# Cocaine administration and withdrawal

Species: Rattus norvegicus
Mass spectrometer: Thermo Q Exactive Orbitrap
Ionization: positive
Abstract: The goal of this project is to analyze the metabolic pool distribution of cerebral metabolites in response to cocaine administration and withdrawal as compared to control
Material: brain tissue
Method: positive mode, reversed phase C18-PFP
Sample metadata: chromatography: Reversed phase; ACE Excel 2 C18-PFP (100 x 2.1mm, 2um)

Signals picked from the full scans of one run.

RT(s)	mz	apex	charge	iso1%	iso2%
110	345.3	2.2e4	-	-	-
110	234.0	8.3e4	-	-	-
110	128.3	7.6e4	-	-	-
110	287.0	2.9e4	-	-	-
110	305.1	2.7e4	-	-	-
110	585.9	2.6e4	-	-	-
110	533.1	2.6e4	-	-	-
110	144.3	6.1e4	-	-	-
110	171.1	4.2e4	-	-	-
110	319.2	2.9e4	-	-	-
110	400.0	2.5e4	-	-	-
110	389.8	2.2e4	-	-	-
111	151.3	7.0e4	-	-	-
111	219.1	3.1e4	-	-	-
111	302.2	2.9e4	-	-	-
111	259.2	2.4e4	-	-	-
111	279.0	4.5e4	-	-	-
111	333.9	3.6e4	-	-	-
111	336.2	3.4e4	-	-	-
111	337.3	2.5e4	-	-	-
111	519.9	2.1e4	-	-	-
112	120.3	8.3e4	-	-	-
112	226.0	8.2e4	-	-	-
112	264.1	7.2e4	-	-	-
112	362.2	6.3e4	-	-	-
112	415.8	5.2e4	-	-	-
112	243.2	4.6e4	-	-	-
112	265.1	3.1e4	-	-	-
112	299.9	3.0e4	-	-	-
112	411.9	2.9e4	-	-	-
112	311.1	5.4e4	1	33	-
112	82.9	3.8e4	-	-	-
113	246.2	3.0e4	-	-	-
113	257.9	2.4e4	-	-	-
113	221.1	3.3e4	-	-	-
113	682.0	3.8e4	1	55	28
113	269.1	3.4e4	-	-	-
113	628.6	3.2e4	-	-	-
113	262.0	2.7e4	-	-	-
113	245.1	2.5e4	-	-	-
113	384.2	2.4e4	-	-	-
113	359.1	2.3e4	-	-	-
114	404.2	3.1e4	-	-	-
114	629.3	3.2e4	-	-	-
114	398.2	2.6e4	1	42	22
114	436.0	2.3e4	1	44	-
114	490.1	2.2e4	1	40	-
115	418.1	7.3e4	1	34	-
115	160.1	2.6e4	-	-	-
115	629.6	2.6e4	-	-	-
115	856.2	2.6e4	1	52	20
115	257.1	8.1e4	-	-	-
115	385.0	7.7e4	-	-	-
115	551.0	7.7e4	1	36	-
115	429.4	7.2e4	-	-	-
116	389.1	7.8e4	1	28	-
116	347.8	3.3e4	-	-	-
116	352.1	7.4e4	1	35	-
116	227.1	3.7e4	-	-	-
116	503.9	3.7e4	1	32	-
117	787.6	7.0e4	-	-	-
117	189.1	4.2e4	-	-	-
117	463.9	2.3e4	-	-	-
117	537.9	2.2e4	1	42	-
117	536.1	2.2e4	-	-	-
117	212.1	9.8e4	-	-	-
117	226.2	5.2e4	-	-	-
117	382.2	4.1e4	1	32	-
117	449.1	3.7e4	1	36	-
117	219.2	4.0e4	-	-	-
117	176.1	3.9e4	-	-	-
117	298.1	3.6e4	-	-	-
117	264.0	3.5e4	-	-	-
117	351.4	3.4e4	-	-	-
117	250.3	2.7e4	-	-	-
117	246.2	2.5e4	-	-	-
117	526.3	2.4e4	-	-	-
117	281.1	2.3e4	-	-	-
118	164.9	4.8e4	-	-	-
118	467.5	3.0e4	-	-	-
118	249.2	8.5e4	-	-	-
118	260.1	2.6e4	-	-	-
118	149.1	2.2e4	-	-	-
119	532.3	4.0e4	-	-	-
120	373.1	4.0e4	-	-	-
120	242.2	5.1e4	-	-	-
120	492.1	4.4e4	1	52	-
120	437.8	4.1e4	-	-	-
120	319.1	4.0e4	-	-	-
120	475.2	2.9e4	-	-	-
120	320.0	2.5e4	-	-	-
120	239.2	2.4e4	-	-	-
120	477.2	2.3e4	-	-	-
120	238.2	7.1e4	-	-	-
120	237.2	4.6e4	-	-	-
120	461.9	2.9e4	-	-	-
121	382.0	8.3e4	-	-	-
121	184.1	4.8e4	-	-	-
121	576.8	4.5e4	-	-	-
121	209.2	3.6e4	-	-	-
